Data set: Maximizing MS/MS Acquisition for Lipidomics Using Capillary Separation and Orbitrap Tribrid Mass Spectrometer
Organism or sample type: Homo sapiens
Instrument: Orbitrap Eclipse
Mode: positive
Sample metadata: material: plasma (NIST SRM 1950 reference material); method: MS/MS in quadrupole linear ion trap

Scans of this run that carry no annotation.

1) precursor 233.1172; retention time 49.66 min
strong (>30%): 56.9740 58.9360 69.0981 95.0491 187.0511 215.0490
medium (5-30%): 81.0491 105.0510 118.9771 158.9050 168.0680 176.9290 178.2020 190.9800

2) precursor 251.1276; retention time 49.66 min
strong (>30%): 58.9480
medium (5-30%): 56.9621 95.1070 98.9380 120.1140 149.0070 153.0690 233.0790
weak (<5%): 109.1281

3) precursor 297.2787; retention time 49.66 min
strong (>30%): 73.0200 225.1200 227.0370
medium (5-30%): 54.9020 56.9110 68.9740 71.0001 83.0820 85.1121 91.0510 97.1050 226.0580 229.0430 282.9680

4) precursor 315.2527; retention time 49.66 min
strong (>30%): 56.9610 81.0001 85.0201 88.0480 102.0430 121.0550 122.9420 139.9890 149.9990 159.1171 203.1980 216.1980 227.0421 259.9880

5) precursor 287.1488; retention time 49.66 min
strong (>30%): 69.0370 99.0241 111.1430 123.1380 149.0460 162.9070 189.2010 269.1620
medium (5-30%): 54.9551 56.9730 108.9270 125.0310 133.1150 161.2070

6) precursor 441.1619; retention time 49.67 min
strong (>30%): 99.0591
medium (5-30%): 352.0150 352.3760 356.7720 370.7210 381.2450
weak (<5%): 181.0030

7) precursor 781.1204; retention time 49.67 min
strong (>30%): 88.1220 184.0190 552.0400 584.0240 598.4730
medium (5-30%): 102.0380 341.3160 425.9830 440.8781 467.9100 508.9330 524.8790 722.6130 781.1220

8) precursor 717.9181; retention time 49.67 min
strong (>30%): 386.8440 428.7370 429.0530 470.8910 485.1900 495.9940 512.8900 523.9040 544.7541 580.9450
medium (5-30%): 400.9030 443.7631 485.8970 565.7910

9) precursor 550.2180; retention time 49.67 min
strong (>30%): 356.6840 384.7711 426.7500 468.8420
medium (5-30%): 223.1721 383.8170 510.9450
weak (<5%): 221.9901 227.0070 238.9170 240.0090 240.9740

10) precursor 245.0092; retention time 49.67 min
strong (>30%): 54.9571 55.9250 72.8891 99.0201 118.9431 133.0481 160.9790 163.0230 189.0700
medium (5-30%): 97.0841 144.8820 149.1430 171.1421 217.0821

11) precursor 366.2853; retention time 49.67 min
strong (>30%): 56.9621 88.0341 101.0171
medium (5-30%): 58.9661 73.9930 97.0511 125.0210 142.0320 151.0450 157.0800 184.7991 265.1071 306.1630 349.3841

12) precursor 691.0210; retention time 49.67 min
strong (>30%): 203.1250 356.9680 369.3630 380.8441 441.3250 507.0220 521.6951 548.6721 549.0370 581.0551
medium (5-30%): 271.3151 368.9301 396.4821 539.8310

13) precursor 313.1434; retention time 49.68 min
strong (>30%): 54.9001 56.9610 81.0840 91.0601 92.0240 121.1190 139.1371 149.0470 203.0570 226.0881
medium (5-30%): 71.0110 185.0500 225.0980 227.0040

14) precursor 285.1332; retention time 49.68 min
strong (>30%): 56.8911 87.9650 98.9670 142.0981 143.0390 144.0530 268.8100 269.1960
medium (5-30%): 54.9510 68.9931 71.0771 109.0570 160.8540 270.9460

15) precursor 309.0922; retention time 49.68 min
strong (>30%): 56.9640 123.0260
medium (5-30%): 71.0690 83.0741 99.0260 109.0431 113.0751 117.0980 134.9030 137.1100 213.2391 231.1441 266.9701 291.2320

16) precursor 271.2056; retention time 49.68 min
strong (>30%): 55.0170 56.9690 70.9221 95.1070 99.0560 109.1231 111.1380 123.1510 142.1160 147.0481 229.1230
medium (5-30%): 69.0560 184.9710 214.9941

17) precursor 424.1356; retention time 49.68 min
strong (>30%): 99.0850
medium (5-30%): 88.0230 89.0580 101.0990 239.1021 352.1820 352.6801 353.2751 353.6840 354.0781 355.7180 381.8210
weak (<5%): 217.0760 347.0231

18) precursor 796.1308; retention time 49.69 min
strong (>30%): 102.0540
medium (5-30%): 103.0031 184.0230 554.9901 586.7350 587.0480
weak (<5%): 471.0571 513.1490 527.7300

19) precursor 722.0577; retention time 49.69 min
strong (>30%): 88.0750
medium (5-30%): 233.9260 446.8500 525.9811 662.1251
weak (<5%): 88.9770 131.0461 401.8040 416.7150 469.8930 553.5421 584.8580

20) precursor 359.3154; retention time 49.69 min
strong (>30%): 99.0900 100.1050
medium (5-30%): 54.9101 56.9460 69.0730 71.0591 81.1000 85.0150 95.1261 96.9551 109.0710 177.0231 270.2141 341.1841

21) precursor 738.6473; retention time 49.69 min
strong (>30%): 184.1051
medium (5-30%): 88.0600 102.1030 184.9790

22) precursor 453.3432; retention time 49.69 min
strong (>30%): 102.1070 435.3730
medium (5-30%): 56.9811 181.1171 209.1980 210.1090 224.8740 226.1621 227.0610 307.1891 336.2950 338.8690 393.1490 410.9800

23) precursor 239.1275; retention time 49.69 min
strong (>30%): 44.9751 73.0490 91.0110 221.1201
medium (5-30%): 56.9520 68.9531 70.9350 89.0560 94.9810 97.1030 104.9250 122.9841 133.1210 163.0401

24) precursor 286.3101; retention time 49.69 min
strong (>30%): 57.0510 85.0210
medium (5-30%): 54.9860 70.9991 81.0350 83.0610 99.0050 111.1430 125.1390 141.9760 152.9380 240.2350 241.0060 270.1920

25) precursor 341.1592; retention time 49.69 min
strong (>30%): 72.9940 91.0381 99.0360
medium (5-30%): 54.9090 57.0120 70.9921 81.0560 85.0790 95.0300 324.9141
weak (<5%): 74.9190 93.0360 121.0910

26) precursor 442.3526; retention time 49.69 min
strong (>30%): 58.9270 88.0810 98.9750 101.9781
medium (5-30%): 81.0351 85.1021 99.9980 116.9800 352.1230 352.9320 372.3531 400.0771 400.9850 405.2040

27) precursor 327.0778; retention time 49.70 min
strong (>30%): 221.0820 224.9960 239.0361
medium (5-30%): 56.9580 73.0600 91.0110 98.9781 227.0290 233.9061
weak (<5%): 54.9700 102.1190 148.9751 152.9841 221.8750

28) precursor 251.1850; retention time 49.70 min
strong (>30%): 57.0780 58.9550 196.0670 234.1690 235.1570
medium (5-30%): 59.9210 88.0340 101.0030 149.0521 149.9490 191.0181 210.0910 224.1781 233.8670

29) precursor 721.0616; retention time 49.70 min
strong (>30%): 88.0500
medium (5-30%): 202.1180 383.7560 431.7260 498.3361 498.7201 501.8380 514.1421 515.9291 526.8220 536.9530 544.4811 568.9200 611.4340

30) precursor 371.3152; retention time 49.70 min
strong (>30%): 72.9850 91.0171 111.0781 129.0290 284.9650 286.7500 287.0991 356.9720
medium (5-30%): 56.9550 93.0820 168.9780 271.0070 285.8420 355.2860

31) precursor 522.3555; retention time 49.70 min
strong (>30%): 103.9921 183.9980
medium (5-30%): 86.1130 103.0440 111.0530 133.0441 137.0080 148.9470 223.1060 408.4080 412.6580 445.1550 462.1870 504.2631

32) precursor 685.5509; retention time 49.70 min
strong (>30%): 358.9490 570.6570
medium (5-30%): 73.0011 91.0680 225.2180 239.0210 240.0610 341.0350 355.0051 355.9030 360.0871 429.1060 430.1220 570.2980

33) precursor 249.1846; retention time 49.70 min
strong (>30%): 56.9980 81.0400 88.0700 100.9650 162.1500 194.0590 222.2201 232.0190
medium (5-30%): 42.9701 58.9230 150.0850 164.0511 204.1790 206.1461

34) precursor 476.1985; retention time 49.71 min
strong (>30%): 88.1030 142.0320 149.0190 168.0140 224.9771 226.0050 227.0820 240.0581 240.9020 298.1971 299.9781 300.9731 371.2400 372.1260

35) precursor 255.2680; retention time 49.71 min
strong (>30%): 56.9611 69.0041 114.0471 142.1620
medium (5-30%): 54.9711 95.0440 97.0810 111.0170 121.0991 158.9680 170.9410 173.0720 195.1330 199.1211

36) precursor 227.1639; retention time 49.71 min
strong (>30%): 54.8931 83.0820
medium (5-30%): 73.0230
weak (<5%): 56.9870 69.0971 100.0120

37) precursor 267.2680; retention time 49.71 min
strong (>30%): 56.9370 95.0421 109.0670
medium (5-30%): 69.0230 71.0120 81.0470 83.1171 99.0050 123.1411 133.0920 147.0040 149.1160 151.0930 193.0570

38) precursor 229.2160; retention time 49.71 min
strong (>30%): 100.0860
medium (5-30%): 56.9931 69.0341 71.0090 83.1130 88.0660 97.0351 108.0630 109.1040 111.0631 114.0991 115.0990 151.0310 183.0811

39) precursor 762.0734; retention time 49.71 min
strong (>30%): 183.9731 227.9780 299.0510 301.7650 315.2620 359.0070 428.3770 487.3880 490.2610 506.9340 556.8091 621.0080 622.4970 732.5470

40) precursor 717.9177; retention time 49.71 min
strong (>30%): 88.0141 184.0780 429.9320 443.7610 496.8490 513.9350 517.6630 524.9150 608.9220
medium (5-30%): 400.7821 485.6520 495.8931 566.6740 582.0590

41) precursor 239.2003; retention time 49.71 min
strong (>30%): 73.0450 91.0151 221.1040
medium (5-30%): 44.9361 56.9690 59.0130 68.9750 71.0270 89.0040 95.0681 105.0130 119.0720 133.1481 183.0850

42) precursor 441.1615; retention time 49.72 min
strong (>30%): 88.1210 99.1011 102.1200
medium (5-30%): 58.9501 60.0511 99.9661 117.1320 175.1360 353.1110 355.2751 356.6650 357.9570 372.0360 400.1320

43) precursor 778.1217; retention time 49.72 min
strong (>30%): 102.1170 428.7831 470.9820 512.9840 516.9590 544.9030 580.9850 718.0100
medium (5-30%): 88.0460 485.8720 486.7120 548.9670 607.8571 717.6851

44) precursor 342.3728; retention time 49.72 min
strong (>30%): 57.0350 71.0560 85.0330 98.9750
medium (5-30%): 54.9451 72.9140 74.0551 86.0830 88.0781 91.0370 92.0410 99.9710 125.0390 282.1291

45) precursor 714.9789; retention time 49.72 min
strong (>30%): 121.1340 383.6620 398.7791 425.7770 467.7430 509.9100 513.8881 577.9980 604.9800
medium (5-30%): 440.8400 482.9791 541.9280 590.9810 697.1960

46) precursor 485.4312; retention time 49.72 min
strong (>30%): 58.9060
medium (5-30%): 100.9940 183.9070 201.9350 229.0351 284.1980 333.3061 357.8250 365.0840 373.2480 373.7090 374.1180 401.7010 425.2100

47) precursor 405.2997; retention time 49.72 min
strong (>30%): 56.9501 71.0810 72.9630 85.1050 148.9550 166.9651 222.9870 226.1091 226.8851 227.9781 240.0341 240.8980 297.1821 298.2190

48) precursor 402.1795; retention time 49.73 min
strong (>30%): 99.0691 100.1210 222.0500 224.9780 226.0030 239.0650 240.0160 296.1330 300.0240
medium (5-30%): 149.0330 171.0510 221.0480 295.0591 314.1170

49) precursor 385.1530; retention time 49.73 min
strong (>30%): 149.0270 223.1910 224.9770 227.0181
medium (5-30%): 73.0000 90.9500 167.0220 225.9841 239.1480 240.9560 297.1021 299.0511 300.9740 358.6700

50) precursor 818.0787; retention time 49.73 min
strong (>30%): 184.1660 384.7230 400.4590 468.8300 525.7590 526.7830 552.6390 553.0090 584.8751 732.3100 757.9970
medium (5-30%): 480.8370 536.4750 551.8000

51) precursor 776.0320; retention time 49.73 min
strong (>30%): 88.0280 102.1020 471.7120 513.9730 516.6820 550.0230 581.8690 719.0931 760.9481
medium (5-30%): 402.4790 428.0101 545.9041 566.7681 609.7440

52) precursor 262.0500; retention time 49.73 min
strong (>30%): 99.0530 159.8831 244.0831
medium (5-30%): 55.0400 69.1030 111.1260 140.9471 142.9810 167.1321 174.0470 178.1570 188.1360 216.0550 218.1131

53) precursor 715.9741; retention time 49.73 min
strong (>30%): 386.8160 428.7010 442.9220 470.8701 485.8491 512.9431 516.8671 523.8881 565.8660 580.8961 607.9030
medium (5-30%): 400.6630 443.7881 495.7821

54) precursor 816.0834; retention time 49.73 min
strong (>30%): 184.1320
medium (5-30%): 508.9470 550.8881 582.9200 756.0211
weak (<5%): 86.0990 185.1270 384.7111 628.5190

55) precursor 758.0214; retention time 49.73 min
strong (>30%): 184.0500 298.9850 358.9850
medium (5-30%): 73.0160 149.0730 167.0690 220.9810 225.0970 239.1580 281.0700 355.1390 415.0650 429.1310 503.0941

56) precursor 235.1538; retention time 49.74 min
strong (>30%): 56.9481 179.0480
medium (5-30%): 95.0990 123.0860 217.0920
weak (<5%): 175.1000

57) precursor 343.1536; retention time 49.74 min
strong (>30%): 72.9650 75.0350 90.9880 102.0260 105.0741 163.0050
medium (5-30%): 56.9261 74.0150 93.0981 255.0390 301.0960 325.2110 326.8040 327.1511

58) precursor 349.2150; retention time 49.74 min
strong (>30%): 56.9400 146.9460 229.0941
medium (5-30%): 82.9890 84.9311 95.0871 103.0490 109.0951 121.0720 148.9930 228.7420 270.9231 303.1780 331.3241

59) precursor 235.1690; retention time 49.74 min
strong (>30%): 57.0170 58.9281 68.8940 95.0260 106.9771 109.0821 111.0980 121.0341 135.1090 148.8911 179.0590 181.0310 218.9331 220.0670

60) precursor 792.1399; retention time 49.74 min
strong (>30%): 102.1140 183.9441 314.2870 315.2761 775.2430
medium (5-30%): 121.0640 315.7070 381.0010 506.8650 549.3370 581.0210 587.8600 646.2380 651.6930

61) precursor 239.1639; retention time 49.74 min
strong (>30%): 72.9940 91.0120 102.0490 221.0551
medium (5-30%): 57.0220 58.9641 70.9940 89.1181 95.0640 109.0691 123.0620 133.0550 137.1300 197.0211

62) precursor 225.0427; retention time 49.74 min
strong (>30%): 54.9851 83.0701
medium (5-30%): 69.0220 72.9670 100.1151
weak (<5%): 57.0051 121.0061

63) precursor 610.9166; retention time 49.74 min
strong (>30%): 355.0410 355.9910
medium (5-30%): 221.2021 239.1260 239.9420 298.8820 300.0831 400.8881 416.0570 426.9471 468.7990 510.9590 514.6620 542.7450

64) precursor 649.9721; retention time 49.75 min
strong (>30%): 508.0360 549.9610 581.9651
medium (5-30%): 123.0440 372.7050 381.7460 397.4030 399.8060 480.7410 482.7910 483.9641 507.7240 522.7360 523.2061

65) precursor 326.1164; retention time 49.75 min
strong (>30%): 58.9910 242.0251
medium (5-30%): 56.9850 71.0880 85.0890 87.9790 89.0951 121.0900 165.1100 183.0650

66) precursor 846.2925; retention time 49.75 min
strong (>30%): 221.0730 224.8640 225.2000 239.0070 294.8990 299.0020 299.3300
medium (5-30%): 80.9460 184.0690 295.3541 369.0311 549.4830 576.3030 588.1440

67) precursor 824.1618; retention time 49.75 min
strong (>30%): 184.0990 426.9221 516.1161 526.0151 553.0031 584.9930 760.8251
medium (5-30%): 443.0710 510.8680 525.5390 598.0580 614.8640 639.3270 721.2811

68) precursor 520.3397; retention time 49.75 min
strong (>30%): 102.0790 104.1210 184.0880
medium (5-30%): 86.0500 88.1140 264.2220 299.0040 416.0380 502.3280
weak (<5%): 72.9941 74.0441 167.0151 299.9650

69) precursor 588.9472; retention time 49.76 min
strong (>30%): 359.0061 398.8020 400.9290 415.7521 442.8690 457.7800 484.9660
medium (5-30%): 299.0771 357.1840 357.8170 400.4230 466.9351 481.7240 548.9010

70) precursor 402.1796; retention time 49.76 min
strong (>30%): 70.9841 148.8930 166.9200 223.0060 224.0941 225.9740 227.0700 227.9711 239.9120 241.0060 241.9160 296.0870 298.1230 301.9910

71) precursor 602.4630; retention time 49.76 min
strong (>30%): 102.0711
medium (5-30%): 67.0860 81.0100 87.8860 95.0191 97.1100 262.0790 356.8290 412.3521 412.8351 455.0401 469.6821 512.2190 567.6221

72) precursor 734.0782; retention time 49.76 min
strong (>30%): 73.9450 88.0780 102.1150 184.0900 549.9631
medium (5-30%): 353.6601 399.9520 451.8750 468.7501 483.4780 510.9930 539.8431 542.1940 567.9410

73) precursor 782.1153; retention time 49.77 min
strong (>30%): 183.9731
medium (5-30%): 86.0960 552.9000 584.8790
weak (<5%): 599.5751

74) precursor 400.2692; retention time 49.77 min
strong (>30%): 57.0250 71.0630 83.0960 85.0430 102.0930 111.0340 128.9900 198.9820 200.0280 221.0470 249.1900 267.0340 277.1851 295.2910

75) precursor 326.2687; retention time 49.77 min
strong (>30%): 241.9740
medium (5-30%): 57.0080 58.9470 88.0380 121.0080 183.1610 284.0041

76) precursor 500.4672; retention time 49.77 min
strong (>30%): 74.0170 102.1020
medium (5-30%): 74.9761 86.1221 88.0430 103.1141 159.0011 202.0650 203.1270 284.9620 361.1190 393.0381 407.0091 477.4370

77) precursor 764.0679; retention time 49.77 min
strong (>30%): 102.1400
medium (5-30%): 89.0610 103.0620 338.2801 356.7431 381.4470 454.8900 458.9141 496.9930 512.5900 512.9130 671.4520 718.8420 746.6770

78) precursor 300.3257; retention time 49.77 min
strong (>30%): 54.8980 57.0601 69.0111 69.9250 71.0230 86.0790 88.1080 88.9851 123.1350 170.1241 229.2101 239.9810 281.9930 284.0340

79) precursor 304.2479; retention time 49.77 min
strong (>30%): 68.9921 99.0871 111.0881
medium (5-30%): 70.9380 72.9541 81.0301 82.9961 100.0120 113.0451 117.1160 143.0140 199.2470 215.2290
weak (<5%): 160.0761

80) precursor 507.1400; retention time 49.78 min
strong (>30%): 87.9721 122.9960 123.9500 353.9040 382.0440 424.0170
medium (5-30%): 246.1520 284.8650 380.7770 410.8260 423.4870 454.9561 466.0921 479.7230

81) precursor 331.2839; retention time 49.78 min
strong (>30%): 98.9660
medium (5-30%): 57.0601 71.0090 72.9891 83.1120 85.0540 91.0360 95.0610 116.9860 161.0251 229.0620 270.8590 271.1940 313.2921

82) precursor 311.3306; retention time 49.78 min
strong (>30%): 221.1170 225.0370 238.9901
medium (5-30%): 57.0450 72.9480 91.0701 227.0460
weak (<5%): 69.0230 85.0380 97.0330

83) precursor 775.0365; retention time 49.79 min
strong (>30%): 315.3600 425.8351 467.8380 509.8521 513.8040 605.0660 715.0420
medium (5-30%): 383.9271 440.7090 482.7980 525.9771 541.8140 563.8721 577.9450

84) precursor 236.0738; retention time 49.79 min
strong (>30%): 57.0840 140.9970 179.9770 219.1100
medium (5-30%): 57.9170 58.9830 94.9320 97.0881 102.1220 103.9861 159.1140 162.0830 179.0640 218.1400

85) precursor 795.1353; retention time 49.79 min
strong (>30%): 102.0660
medium (5-30%): 103.0650 184.1120 551.9321 552.2491 584.0441
weak (<5%): 384.1820

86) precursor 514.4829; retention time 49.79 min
strong (>30%): 88.0780
medium (5-30%): 102.0790

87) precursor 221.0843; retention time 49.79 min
strong (>30%): 149.0540
medium (5-30%): 73.0031 75.0370 90.9481 93.0160 121.0240 176.9561 209.0020

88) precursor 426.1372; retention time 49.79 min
strong (>30%): 355.8550
medium (5-30%): 56.9091 101.0041 102.1001 228.9791 271.0700 357.4120 369.9100 383.8951
weak (<5%): 58.9020 88.1030 383.4621 397.6981

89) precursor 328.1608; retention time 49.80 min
strong (>30%): 221.0780 225.0480 239.0341
medium (5-30%): 57.0290 73.0050 91.0311 98.9641 226.7900
weak (<5%): 111.0230 310.0751

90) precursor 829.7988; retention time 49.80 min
strong (>30%): 570.5110
medium (5-30%): 184.0721 523.4760 523.8860 569.7061
weak (<5%): 95.0110 225.0940

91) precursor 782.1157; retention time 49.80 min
strong (>30%): 184.0121
medium (5-30%): 88.0910 185.0140 527.8870 555.0190
weak (<5%): 512.8281
